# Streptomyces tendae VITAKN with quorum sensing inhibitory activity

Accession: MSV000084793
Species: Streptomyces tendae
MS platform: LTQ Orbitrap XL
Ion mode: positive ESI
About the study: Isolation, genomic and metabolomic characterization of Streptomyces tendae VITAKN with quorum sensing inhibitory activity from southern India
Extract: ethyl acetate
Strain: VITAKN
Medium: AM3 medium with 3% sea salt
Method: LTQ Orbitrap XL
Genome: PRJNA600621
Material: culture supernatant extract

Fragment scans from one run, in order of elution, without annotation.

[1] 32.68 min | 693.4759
200.252 46
525.287 39
600.848 26
600.878 32
600.916 41
600.938 22
600.961 72
600.996 135
601.031 56
601.048 62
601.095 99
601.116 65
601.137 56
601.156 96
601.173 27
601.189 22
649.449 50
693.474 999

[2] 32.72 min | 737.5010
200.251 72
200.255 104
520.104 51
569.314 70
600.878 52
600.922 77
600.954 86
600.989 165
601.042 340
601.076 223
601.108 147
601.137 166
601.179 95
601.240 49
601.308 53
601.329 44
693.475 65
737.501 999

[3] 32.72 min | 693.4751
200.252 117
520.089 40
534.336 38
534.838 59
544.548 42
601.094 57
601.139 61
601.194 126
601.218 112
601.228 110
601.273 55
601.292 123
601.326 221
601.363 133
601.409 197
601.473 48
601.511 79
693.475 999

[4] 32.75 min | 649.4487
200.250 112
200.253 164
453.089 334
490.813 106
600.929 140
600.975 162
601.037 487
601.085 361
601.125 117
601.152 201
601.176 185
601.220 252
601.240 234
601.258 167
601.277 183
601.301 104
601.360 166
649.449 999

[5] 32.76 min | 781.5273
242.026 32
520.126 31
544.557 31
601.118 60
601.152 54
601.197 128
601.226 80
601.246 146
601.268 94
601.307 151
601.330 189
601.397 295
601.438 47
601.484 87
601.521 72
601.576 47
737.503 36
781.528 999

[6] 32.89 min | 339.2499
130.001 66
130.021 112
130.031 82
130.037 67
130.114 75
136.140 78
142.957 77
144.948 69
159.920 68
163.111 69
200.246 69
200.254 299
237.855 67
242.026 91
252.073 66
252.117 66
293.178 999
300.192 83

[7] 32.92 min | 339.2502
89.001 56
118.984 56
129.993 60
135.084 55
142.938 49
149.865 53
178.834 51
186.999 49
200.249 82
200.253 194
218.870 56
273.721 60
283.154 157
291.076 58
293.178 999
311.189 67
318.877 56
334.348 50

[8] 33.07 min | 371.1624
90.043 46
129.960 48
129.987 46
130.011 81
130.032 95
130.038 70
191.984 47
194.880 51
195.802 52
200.254 229
202.813 46
222.956 48
258.233 46
268.263 999
269.096 46
309.114 51
315.159 84
343.171 52

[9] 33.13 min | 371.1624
130.006 72
130.017 79
130.022 60
151.815 57
162.869 51
177.813 56
200.253 256
242.023 68
244.975 51
261.860 63
265.134 51
268.263 999
269.849 50
271.143 57
306.098 62
315.158 86
353.211 104
361.293 67

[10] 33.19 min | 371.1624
119.925 63
129.993 81
130.005 61
130.012 65
130.040 61
130.047 77
196.775 75
200.253 247
200.258 80
203.990 66
230.000 85
268.263 999
285.917 62
298.782 60
315.158 102
317.200 62
326.983 61
353.211 179

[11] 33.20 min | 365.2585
173.070 847
200.251 219
205.195 84
209.965 144
215.118 90
222.973 999
229.133 378
240.984 437
241.133 374
253.085 133
255.149 173
269.164 92
283.180 160
297.196 379
309.148 303
309.195 299
319.194 97
337.215 128

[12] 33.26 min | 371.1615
94.894 62
101.023 62
107.920 62
129.965 60
129.980 65
130.023 76
130.026 86
130.028 72
139.073 63
155.993 57
200.251 281
212.905 58
268.263 999
290.922 62
315.159 68
338.943 60
353.211 100
353.303 70

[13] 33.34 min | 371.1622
114.058 57
117.863 49
130.008 55
130.019 51
130.022 78
136.139 67
151.904 53
167.931 52
174.833 57
200.253 282
254.845 51
268.263 999
298.755 57
315.159 189
338.662 57
344.819 57
354.675 49
360.709 61

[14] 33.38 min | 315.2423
120.044 14
130.030 9
144.044 19
146.059 12
160.063 69
161.071 52
173.071 114
174.079 10
187.087 13
189.102 37
200.251 34
203.118 14
204.036 9
231.148 10
259.180 8
297.116 10
297.241 8
315.242 999

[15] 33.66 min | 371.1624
107.992 26
130.022 30
130.035 29
130.051 27
142.851 24
177.814 29
196.831 25
200.249 144
206.224 25
263.921 26
265.158 27
268.263 330
275.336 28
315.159 71
319.747 26
325.216 36
325.263 68
335.255 999

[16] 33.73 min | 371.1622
127.909 80
130.015 82
130.017 123
130.037 100
144.072 73
188.056 74
200.252 332
226.250 81
242.024 94
268.263 999
278.340 79
305.149 72
315.159 156
325.263 557
332.938 83
335.255 578
340.175 75
353.258 128

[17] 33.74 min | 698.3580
200.082 257
200.252 165
215.105 790
216.113 999
371.162 123
483.252 213
600.767 237
600.789 205
600.856 180
600.875 192
600.912 172
600.937 126
600.983 335
601.028 385
601.060 221
601.085 131
601.112 124
601.139 101

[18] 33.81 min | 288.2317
113.074 53
117.038 54
122.875 56
130.008 63
130.017 65
130.024 68
130.867 53
200.169 58
200.252 232
232.169 158
245.177 139
246.185 135
258.185 137
259.193 230
272.201 333
273.208 999
274.212 79
288.232 400

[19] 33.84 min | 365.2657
129.901 26
130.018 40
130.023 28
130.064 26
134.962 25
200.170 25
200.253 102
222.973 74
223.981 143
236.205 23
240.984 45
241.992 42
242.023 34
286.985 61
301.185 27
304.995 26
305.245 999
309.148 57

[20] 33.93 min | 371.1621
130.002 81
130.016 100
136.917 71
174.105 71
177.920 69
185.014 72
188.152 69
200.168 78
200.250 247
242.022 91
251.317 76
261.148 92
268.263 999
315.159 375
335.255 201
345.136 77
361.288 76
368.018 75

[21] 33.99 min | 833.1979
520.114 102
544.541 89
600.811 119
600.878 128
600.914 190
600.939 123
601.003 406
601.046 999
601.100 517
601.129 310
601.148 367
601.192 214
601.230 168
601.246 131
601.266 210
601.288 162
601.320 172
755.151 472

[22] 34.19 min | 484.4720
129.987 25
130.017 35
130.021 22
130.030 26
136.139 22
151.170 23
152.854 24
200.200 27
200.251 93
228.232 315
255.231 818
256.263 999
283.263 382
284.294 48
311.294 58
324.088 24
453.721 22
463.804 21

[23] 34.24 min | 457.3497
130.000 37
130.009 34
130.014 46
130.030 45
130.074 30
181.224 35
200.168 37
200.247 49
200.251 114
242.022 39
258.878 31
261.129 31
280.974 37
355.226 60
401.232 47
435.277 59
439.330 31
457.349 999

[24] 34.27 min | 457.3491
129.984 40
129.997 50
130.018 83
130.025 50
130.027 46
136.137 53
146.050 40
190.052 42
200.252 179
242.022 44
278.271 42
302.023 45
355.226 53
359.187 63
401.231 103
421.032 45
435.278 72
457.349 999

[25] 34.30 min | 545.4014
200.250 120
200.905 26
209.212 27
222.767 26
240.850 30
285.198 27
349.184 38
363.298 30
375.102 25
378.264 25
471.932 28
479.839 34
507.551 29
520.077 26
520.087 27
520.245 27
529.007 64
545.402 999

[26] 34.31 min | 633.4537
200.250 86
513.375 37
600.941 35
600.980 42
601.032 50
601.054 32
601.079 102
601.102 55
601.127 155
601.175 136
601.200 86
601.218 70
601.241 174
601.287 215
601.343 83
601.387 46
601.431 34
633.454 999

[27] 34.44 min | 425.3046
201.054 32
211.111 45
257.117 53
267.090 116
267.174 62
285.101 41
285.185 29
295.169 34
311.200 23
313.095 68
313.179 72
323.236 51
341.247 85
351.231 521
367.226 84
368.234 999
369.242 845
397.309 72

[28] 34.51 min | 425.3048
211.111 340
257.117 78
267.090 421
267.174 607
285.100 116
285.184 53
313.095 228
313.179 85
321.221 186
323.236 494
341.247 146
351.231 513
367.226 85
367.263 41
368.234 979
369.242 999
381.315 293
397.309 225

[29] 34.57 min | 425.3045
200.252 72
211.111 220
267.090 352
267.174 469
285.101 74
313.095 156
321.221 133
323.237 360
338.219 122
341.247 194
351.231 486
367.227 88
368.235 587
369.242 999
379.161 68
381.315 188
397.310 170
406.282 125

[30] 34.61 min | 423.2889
200.250 20
243.174 60
281.153 12
283.169 39
285.184 40
293.153 43
311.164 106
321.221 21
325.216 173
337.216 205
339.231 69
349.216 62
367.192 12
367.226 999
377.283 31
391.014 26
395.294 195
405.278 216

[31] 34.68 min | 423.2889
200.248 25
200.252 52
242.028 19
243.174 56
281.153 27
283.169 35
285.184 51
293.153 34
311.164 117
325.216 162
337.216 186
339.231 79
349.215 65
367.226 999
377.283 28
395.294 208
395.327 20
405.278 191

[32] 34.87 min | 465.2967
135.006 20
200.250 68
242.024 24
333.146 79
335.162 33
351.156 69
380.231 35
385.273 20
390.216 177
391.224 123
406.236 21
408.227 34
409.198 42
409.235 184
419.291 139
446.370 63
447.286 999
447.346 26

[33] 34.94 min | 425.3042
200.250 30
211.111 48
255.137 29
257.117 53
267.090 27
267.174 63
285.184 71
295.169 34
311.200 35
313.179 87
323.236 38
341.246 147
351.231 430
367.226 61
368.234 699
369.241 999
397.309 61
407.293 47

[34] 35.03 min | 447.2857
200.254 14
335.161 875
390.216 292
391.223 999
391.248 13

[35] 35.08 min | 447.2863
335.140 16
335.161 898
390.216 304
391.198 17
391.224 999
391.245 13
391.255 11

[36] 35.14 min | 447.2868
200.250 13
214.086 26
215.089 24
335.161 643
390.216 370
391.202 14
391.224 999
391.249 14
429.318 41

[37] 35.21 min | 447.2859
130.037 10
200.252 34
335.161 224
390.216 499
391.224 999
411.250 19
429.319 12

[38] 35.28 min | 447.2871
129.981 27
129.999 29
130.024 28
130.035 31
130.040 33
137.833 26
141.131 24
177.813 32
183.805 24
200.251 86
216.111 24
266.306 27
312.326 63
335.161 428
390.216 330
391.224 999
395.433 26
411.249 50

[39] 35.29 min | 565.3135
200.249 60
309.210 22
333.167 169
439.284 179
439.339 31
451.294 19
476.318 63
477.312 82
505.291 98
509.249 19
520.102 18
521.247 18
521.286 999
527.391 529
528.394 410
529.397 69
546.451 49
547.452 22

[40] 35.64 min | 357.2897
120.044 11
144.044 22
160.063 79
161.071 60
173.071 169
174.074 10
175.086 13
187.086 23
189.102 22
200.253 17
203.117 16
215.117 9
229.133 13
245.164 13
259.180 13
273.195 15
285.195 9
357.289 999

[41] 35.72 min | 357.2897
127.896 20
129.951 20
130.025 22
156.902 24
160.063 70
161.071 72
173.071 175
186.010 19
187.087 30
189.102 28
200.169 23
200.251 82
242.023 20
284.717 23
288.923 29
301.086 21
336.909 20
357.289 999

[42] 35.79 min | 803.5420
413.266 999
520.094 94
601.090 96
601.174 154
601.191 156
601.205 163
601.282 454
601.311 355
601.335 121
601.361 387
601.380 167
601.397 125
601.422 568
601.449 660
601.492 266
601.511 288
601.547 101
601.686 82

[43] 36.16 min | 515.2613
141.145 14
200.253 54
239.785 17
242.027 21
263.882 16
275.194 14
317.826 13
324.083 17
376.951 17
395.313 999
396.316 107
411.308 27
435.305 263
435.367 76
436.307 23
459.263 190
475.581 14
497.380 20

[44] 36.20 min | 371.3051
144.044 11
160.063 44
161.071 38
173.071 105
175.086 6
187.086 18
189.102 16
200.253 9
203.117 7
215.118 10
229.133 9
231.149 8
259.180 8
268.263 33
285.196 6
287.211 8
315.242 6
371.305 999

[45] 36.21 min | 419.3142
127.148 82
129.980 49
129.990 55
130.002 48
130.010 54
130.014 43
130.041 53
149.023 66
200.253 190
205.216 44
226.936 43
273.290 48
275.164 128
277.110 42
288.254 44
293.174 504
307.187 999
401.340 121

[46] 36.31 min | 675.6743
200.255 233
242.028 69
321.314 63
338.341 999
520.052 62
601.043 86
601.101 136
601.162 373
601.201 392
601.237 364
601.264 324
601.314 187
601.351 179
601.380 244
601.406 238
601.431 163
601.456 95
601.479 71

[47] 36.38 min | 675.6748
200.255 197
338.341 999
601.111 114
601.146 107
601.178 125
601.208 254
601.245 235
601.286 200
601.309 210
601.328 475
601.354 249
601.386 105
601.406 176
601.423 169
601.484 264
601.526 343
601.566 282
601.609 170

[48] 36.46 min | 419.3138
123.055 72
127.148 257
130.012 73
130.048 98
135.848 72
149.023 417
151.132 74
156.911 73
164.839 72
177.817 90
200.253 360
242.028 86
244.902 79
260.181 79
275.164 375
293.174 373
307.187 999
350.987 73

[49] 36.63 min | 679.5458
200.252 85
200.256 129
323.255 697
379.281 999
601.059 85
601.165 135
601.196 110
601.225 309
601.258 272
601.308 227
601.336 269
601.381 152
601.399 142
601.432 99
601.454 156
601.503 71
601.586 71
619.512 115

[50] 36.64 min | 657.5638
200.253 317
520.108 143
600.856 182
600.946 256
600.986 475
601.037 152
601.092 164
601.123 274
601.158 226
601.185 453
601.215 362
601.242 563
601.275 160
601.307 343
601.386 131
603.533 999
621.544 487
639.554 318

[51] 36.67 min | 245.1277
66.052 30
77.099 31
120.080 884
130.015 31
130.022 37
130.025 57
135.146 33
135.824 29
200.106 36
200.254 137
209.092 30
217.133 999
226.237 29
227.969 31
236.263 32
242.026 45

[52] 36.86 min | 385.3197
127.929 73
129.957 70
129.982 70
130.002 78
130.021 90
130.024 93
130.065 76
131.153 73
136.139 73
147.182 76
158.906 68
164.050 73
192.898 69
200.251 198
200.256 285
263.188 78
286.054 73
385.321 999

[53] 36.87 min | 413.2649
120.132 48
121.945 44
128.832 43
130.002 66
130.015 48
130.019 61
130.025 82
130.031 56
130.035 48
200.010 46
200.246 47
200.254 198
242.026 57
249.930 51
301.141 999
343.799 45
395.366 89
396.326 203

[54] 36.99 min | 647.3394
200.254 60
527.391 999
528.394 160
543.384 30
567.383 112
600.928 35
600.947 30
600.975 40
601.004 38
601.035 82
601.054 140
601.083 35
601.114 143
601.147 70
601.179 56
601.213 66
601.296 34
601.349 28

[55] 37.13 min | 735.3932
200.256 56
285.286 15
544.561 17
600.906 22
600.931 30
600.971 40
600.994 30
601.046 77
601.081 49
601.108 139
601.138 84
601.154 94
601.192 85
601.210 96
601.264 52
615.444 999
616.447 281
655.433 16

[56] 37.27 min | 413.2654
100.855 45
129.944 51
130.023 68
130.051 51
200.253 191
213.801 44
215.762 45
224.993 50
233.028 46
242.025 48
242.028 47
266.068 46
294.938 50
301.141 999
334.704 47
395.312 55
395.351 115
396.325 128

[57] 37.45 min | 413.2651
124.098 41
129.985 54
129.995 44
130.008 41
130.028 54
130.034 40
134.988 43
200.249 40
200.254 174
203.784 41
211.156 38
242.024 44
293.953 38
301.141 999
357.243 42
364.795 44
371.170 45
395.367 63

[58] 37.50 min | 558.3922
157.086 49
171.881 50
177.816 65
200.237 50
200.254 219
227.805 50
237.000 49
241.971 49
242.027 79
336.695 50
353.998 49
366.243 325
391.156 49
438.868 53
502.330 999
520.119 64
544.561 93
551.967 50

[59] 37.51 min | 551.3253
183.091 55
200.250 11
200.254 15
298.346 54
439.201 118
495.224 11
495.263 999
495.302 13

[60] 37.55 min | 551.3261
183.091 47
200.253 19
298.347 57
439.201 111
495.263 999

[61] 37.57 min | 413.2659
101.108 36
130.000 45
130.028 36
130.031 40
130.043 44
136.141 46
189.015 52
200.255 176
207.138 58
233.154 252
252.958 35
293.301 35
301.141 696
347.294 40
348.193 37
354.165 36
357.242 999
379.800 36

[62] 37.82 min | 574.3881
170.090 55
188.963 50
200.255 240
235.299 53
297.847 54
378.242 149
381.705 48
391.012 47
417.049 48
434.305 999
462.263 110
472.320 585
473.959 61
490.331 84
500.315 490
518.326 229
520.124 94
544.560 79

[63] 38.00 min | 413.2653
130.001 69
130.033 127
130.042 70
130.045 78
132.916 75
152.892 61
166.119 62
176.096 61
189.015 78
200.175 72
200.256 250
202.130 60
204.813 71
242.028 74
270.301 64
301.141 999
308.005 61
365.091 60

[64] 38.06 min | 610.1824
200.258 61
221.084 24
266.999 57
281.051 37
355.069 999
371.100 30
601.208 38
601.250 50
601.276 74
601.300 79
601.325 49
601.352 40
601.367 76
601.397 124
601.417 130
601.452 60
601.535 40
601.565 30

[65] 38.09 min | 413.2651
130.020 62
130.024 95
130.033 67
136.140 68
147.958 51
198.987 50
199.032 48
200.177 80
250.066 49
282.105 53
301.141 999
308.764 52
311.864 55
341.890 50
377.040 48
392.076 51
396.325 71
406.876 50

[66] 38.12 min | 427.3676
111.104 15
130.023 15
130.031 16
136.141 18
150.145 14
160.063 57
161.070 44
163.827 15
173.071 147
200.176 18
200.254 30
200.257 56
211.172 15
231.261 15
242.028 19
260.074 14
319.122 16
427.367 999

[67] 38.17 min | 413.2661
104.949 74
110.908 52
129.992 63
130.012 71
130.020 53
130.023 66
157.965 55
200.248 57
200.256 267
218.782 52
235.028 63
301.141 999
305.889 54
314.813 54
342.010 61
367.071 52
367.806 56
403.667 54

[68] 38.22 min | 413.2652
116.966 67
129.976 57
129.989 86
130.005 73
130.038 70
146.125 68
158.113 77
189.168 68
200.256 270
243.129 65
253.225 66
268.896 56
301.141 999
312.982 67
331.658 59
335.140 65
337.022 61
362.685 66

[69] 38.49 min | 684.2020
200.256 34
324.986 25
341.018 442
355.070 186
359.028 59
429.088 999
445.119 21
600.854 24
600.959 71
600.995 51
601.047 48
601.069 45
601.102 67
601.133 21
601.158 43
601.196 18
601.290 18
601.316 23

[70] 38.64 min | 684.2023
200.258 191
341.017 534
355.069 195
359.028 67
429.088 999
514.035 65
520.019 68
601.107 89
601.249 219
601.268 168
601.305 230
601.331 610
601.372 99
601.398 115
601.423 437
601.457 444
601.476 291
601.521 163

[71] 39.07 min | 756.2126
200.254 65
248.988 71
265.020 101
266.999 60
281.051 999
299.061 126
324.986 63
341.018 303
355.070 144
415.036 173
429.088 488
503.107 679
601.206 129
601.231 67
601.262 91
601.306 168
601.374 50
601.421 57

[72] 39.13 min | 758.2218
248.988 82
265.019 87
266.999 53
281.051 999
299.061 132
324.986 70
326.966 44
341.017 290
355.069 154
359.028 44
415.036 181
429.088 467
503.107 628
601.064 57
601.116 98
601.145 82
601.225 47
601.252 77

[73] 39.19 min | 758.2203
200.253 88
248.988 91
265.019 61
266.999 66
281.051 999
299.061 118
341.017 282
355.070 151
415.036 145
429.088 440
503.107 683
601.159 94
601.195 158
601.257 190
601.278 216
601.331 107
601.370 76
601.404 91

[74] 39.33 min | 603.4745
200.245 46
200.249 122
435.286 999
544.553 45
546.403 61
547.411 154
601.084 43
601.138 109
601.170 94
601.205 192
601.227 255
601.246 153
601.279 147
601.316 287
601.342 169
601.360 86
601.384 104
601.504 47
